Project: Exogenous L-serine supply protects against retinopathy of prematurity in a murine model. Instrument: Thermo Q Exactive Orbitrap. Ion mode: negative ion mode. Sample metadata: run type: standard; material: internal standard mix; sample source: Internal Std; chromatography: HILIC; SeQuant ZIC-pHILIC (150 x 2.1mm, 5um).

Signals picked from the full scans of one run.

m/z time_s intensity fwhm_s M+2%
158.0583 291 1.0e4 22 -
213.0963 291 9.9e3 13 -
83.0104 292 1.6e4 32 -
109.0030 292 1.4e4 25 -
121.0281 294 2.2e4 8 -
117.9273 295 1.3e4 37 -
233.9836 295 1.1e4 10 -
152.0008 295 1.0e4 16 -
143.0812 295 7.9e3 5 -
135.0379 296 1.8e4 10 -
78.3646 296 1.8e4 25 -
254.1037 296 1.6e4 18 -
259.0939 296 1.6e4 49 -
208.0616 296 1.5e4 55 -
103.0388 296 1.4e4 52 -
194.9725 296 1.3e4 49 -
166.0972 296 1.1e4 16 -
85.0031 296 1.0e4 20 -
256.1191 296 1.0e4 14 -
189.0600 296 7.5e3 12 -
156.0302 297 1.4e4 80 -
109.0598 297 1.4e4 21 -
84.4614 299 2.1e4 56 -
83.0377 299 2.1e4 14 -
124.0583 299 1.9e4 103 -
178.0802 299 1.9e4 67 -
245.1146 299 1.9e4 77 -
311.2947 299 1.8e4 19 -
135.0186 299 1.6e4 35 -
284.1256 299 1.6e4 52 -
135.9437 299 1.6e4 36 -
191.0755 299 1.5e4 149 -
210.9125 299 1.4e4 46 -
88.4666 299 1.3e4 49 -
396.8642 299 1.3e4 9 -
69.8995 299 1.2e4 29 -
76.9810 299 1.2e4 155 -
157.2745 299 1.2e4 135 -
78.3343 299 1.2e4 60 -
139.0692 299 1.2e4 21 -
